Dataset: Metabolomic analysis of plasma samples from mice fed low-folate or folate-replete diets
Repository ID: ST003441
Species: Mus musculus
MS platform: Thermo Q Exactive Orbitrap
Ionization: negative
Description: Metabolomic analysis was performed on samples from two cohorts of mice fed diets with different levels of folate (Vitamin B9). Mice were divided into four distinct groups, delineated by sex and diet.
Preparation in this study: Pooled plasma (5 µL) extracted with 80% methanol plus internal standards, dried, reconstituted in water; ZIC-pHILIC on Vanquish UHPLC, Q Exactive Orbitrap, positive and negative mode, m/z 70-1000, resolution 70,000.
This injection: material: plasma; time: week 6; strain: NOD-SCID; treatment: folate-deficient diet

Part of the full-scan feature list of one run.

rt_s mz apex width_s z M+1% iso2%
1093 748.764 6.6e4 8 - - -
1093 854.729 5.7e4 8 - - -
1093 890.049 4.3e4 7 - - -
1093 903.379 3.9e4 7 - - -
1093 808.064 3.9e4 11 - - -
1093 764.263 2.9e4 7 - - -
1093 817.245 2.8e4 5 - - -
1095 783.758 1.3e5 8 - - -
1095 710.778 1.3e5 10 - - -
1095 869.727 6.9e4 7 - - -
1095 819.406 6.6e4 7 - - -
1095 889.723 6.3e4 11 - - -
1095 797.415 6.0e4 12 - - -
1095 868.059 5.8e4 9 - - -
1095 922.708 5.6e4 8 - - -
1095 799.731 5.4e4 13 - - -
1095 942.706 4.5e4 11 - - -
1095 713.440 3.8e4 7 - - -
1095 726.774 3.3e4 6 - - -
1095 691.450 2.9e4 8 - - -
1095 711.281 2.7e4 7 - - -
1096 121.030 2.5e5 148 - - -
1096 763.762 1.1e5 10 - - -
1096 624.809 1.1e5 11 - - -
1096 730.774 1.1e5 11 - - -
1096 677.793 1.1e5 8 - - -
1096 657.795 1.0e5 8 - - -
1096 816.743 9.8e4 10 - - -
1096 571.826 9.5e4 10 - - -
1096 762.095 6.0e4 10 - - -
1096 746.750 5.8e4 13 - - -
1096 620.787 4.4e4 17 - - -
1096 640.783 4.3e4 17 - - -
1096 693.767 4.1e4 13 - - -
1096 779.735 3.6e4 16 - - -
1096 881.735 3.4e4 8 - - -
1097 392.882 2.4e5 11 - - -
1097 359.896 2.4e5 8 - - -
1097 339.900 2.1e5 10 - - -
1097 808.758 2.1e5 10 - - -
1097 252.951 1.4e5 14 - - -
1097 914.722 1.2e5 10 - - -
1097 551.828 1.2e5 12 - - -
1097 722.788 8.2e4 6 - - -
1097 286.917 7.5e4 11 - - -
1097 784.085 6.9e4 10 - - -
1097 669.804 6.1e4 8 - - -
1097 518.842 5.9e4 10 - - -
1097 775.771 5.9e4 8 - - -
1097 211.958 5.6e4 22 - - -
1097 828.754 5.2e4 6 - - -
1097 755.777 4.0e4 6 - - -
1097 892.735 3.8e4 5 - - -
1097 393.384 3.5e4 11 - - -
1097 445.864 3.2e4 17 - - -
1097 814.081 2.9e4 7 - - -
1097 784.259 2.6e4 11 - - -
1098 596.825 2.2e5 8 1 10 -
1098 424.888 2.1e5 13 - - -
1098 490.859 1.5e5 12 - - -
1098 604.811 1.2e5 10 - - -
1098 702.792 1.1e5 10 - - -
1098 530.852 1.0e5 12 - - -
1098 355.874 8.8e4 8 - - -
1098 616.822 6.6e4 8 - - -
1098 840.706 6.6e4 15 - - -
1098 861.740 5.1e4 6 - - -
1098 567.803 4.5e4 12 - - -
1098 649.808 4.3e4 8 - - -
1098 673.770 4.2e4 8 - - -
1098 946.672 3.5e4 13 - - -
1098 376.890 2.9e4 6 - - -
1098 587.800 2.9e4 17 - - -
1098 820.766 2.6e4 5 - - -
1100 408.856 1.1e5 12 - - -
1100 792.784 7.2e4 8 - - -
1100 898.749 7.1e4 8 - - -
1100 543.841 6.7e4 8 - - -
1100 296.941 6.2e4 11 - - -
1100 375.870 5.4e4 12 - - -
1100 608.834 4.5e4 6 - - -
1100 502.868 4.0e4 9 - - -
1100 726.750 3.3e4 14 - - -
1100 392.382 3.3e4 12 - - -
1100 661.817 3.2e4 5 - - -
1101 125.900 1.2e5 19 - - -
1101 351.909 1.0e5 8 - - -
1101 580.851 9.0e4 9 - - -
1101 767.785 4.9e4 5 - - -
1101 535.855 4.2e4 6 - - -
1101 588.838 4.2e4 7 - - -
1101 686.818 3.7e4 7 - - -
1101 510.856 3.5e4 8 - - -
1101 776.809 3.4e4 7 - - -
1101 714.801 3.2e4 7 - - -
1101 882.775 3.1e4 7 - - -
1101 641.821 3.0e4 7 - - -
1101 555.853 2.9e4 9 - - -
1101 527.867 2.6e4 5 - - -
1101 494.882 2.6e4 5 - - -
1102 368.921 1.5e5 11 - - -
1102 302.949 1.1e5 11 - - -
1102 408.914 8.4e4 10 - - -
1102 628.774 7.8e4 16 - - -
1102 331.913 6.9e4 10 - - -
1102 474.886 6.0e4 10 - - -
1102 734.739 5.5e4 13 - - -
1102 343.922 5.3e4 7 - - -
1102 514.878 5.2e4 10 - - -
1102 145.986 4.5e4 15 - - -
1102 564.877 3.7e4 7 - - -
1102 323.926 3.5e4 9 - - -
1102 317.922 3.4e4 16 - - -
1102 437.877 2.9e4 11 - - -
1102 277.930 2.7e4 19 - - -
1102 458.912 2.7e4 6 - - -
1102 668.767 2.4e4 10 - - -
1103 350.871 2.6e5 40 - - -
1103 456.836 1.5e5 19 - - -
1103 196.985 1.4e5 12 - - -
1103 125.005 1.0e5 17 - - -
1103 262.957 7.3e4 13 - - -
1103 562.801 6.0e4 18 - - -
1103 352.948 5.1e4 9 - - -
1103 106.994 5.1e4 18 - - -
1103 392.940 3.8e4 9 - - -
1103 383.894 3.4e4 19 2 72 -
1103 575.791 3.3e4 11 - - -
1103 754.736 2.6e4 7 - - -
1103 363.861 2.4e4 10 - - -
1104 416.843 2.7e5 32 - - -
1104 131.013 1.1e5 12 - - -
1104 236.977 4.3e4 12 - - -
1104 286.976 3.2e4 11 - - -
1104 94.978 2.7e4 17 - - -
1106 178.935 2.0e5 36 - - -
1106 522.807 1.1e5 19 - - -
1106 750.715 4.3e4 13 - - -
1106 856.680 3.6e4 12 - - -
1106 469.825 3.3e4 13 - - -
1106 461.838 3.3e4 18 - - -
1106 418.841 3.3e4 18 - - -
1106 230.931 2.9e4 19 - - -
1106 399.868 2.6e4 15 - - -
1106 962.645 2.5e4 10 - - -
1106 603.773 2.4e4 7 - - -
1107 200.942 1.1e5 24 - - -
1107 424.830 4.0e4 18 - - -
1107 227.932 3.5e4 15 - - -
1107 656.756 2.7e4 12 - - -
1107 583.778 2.6e4 9 - - -
1108 644.748 6.6e4 13 1 19 -
1108 246.905 5.6e4 32 - - -
1108 206.912 5.4e4 35 - - -
1108 766.688 3.1e4 21 - - -
1108 417.843 3.1e4 16 - - -
1108 352.869 3.1e4 32 - - -
1108 333.897 2.6e4 23 - - -
1108 872.653 2.6e4 17 - - -
1108 293.904 2.5e4 17 - - -
1109 156.952 2.2e5 19 - - -
1109 472.810 1.2e5 26 - - -
1109 578.775 4.8e4 18 - - -
1109 477.812 3.7e4 13 - - -
1109 493.786 2.7e4 12 - - -
1109 309.878 2.5e4 18 - - -
1110 432.817 1.8e5 27 1 13 23
1110 312.876 4.6e4 23 - - -
1110 594.748 3.8e4 18 - - -
1110 485.799 3.7e4 18 - - -
1110 172.918 2.8e4 27 - - -
1112 139.976 1.8e5 19 - - -
1112 182.932 1.4e5 19 - - -
1112 222.924 1.0e5 16 - - -
1112 538.781 8.4e4 23 - - -
1112 570.730 5.9e4 16 - - -
1112 660.722 4.9e4 17 - - -
1112 216.916 4.2e4 15 - - -
1112 140.940 3.7e4 18 - - -
1112 474.808 3.3e4 18 - - -
1112 798.636 3.2e4 15 - - -
1112 490.781 2.9e4 19 - - -
1112 172.926 2.8e4 13 - - -
1113 342.827 2.1e5 18 - - -
1113 366.845 2.1e5 29 - - -
1113 154.916 1.4e5 13 - - -
1113 198.906 1.2e5 13 - - -
1113 488.783 1.0e5 19 - - -
1113 504.757 7.8e4 16 - - -
1113 554.757 7.2e4 19 - - -
1113 74.968 5.5e4 17 - - -
1113 676.697 3.4e4 18 - - -
1113 97.984 3.1e4 18 - - -
1113 782.663 3.0e4 17 - - -
1113 556.755 2.6e4 15 - - -
1114 236.862 2.8e5 13 - - -
1114 276.854 2.0e5 17 - - -
1114 125.900 1.1e5 38 - - -
1114 238.860 6.3e4 13 - - -
1114 262.878 5.6e4 23 - - -
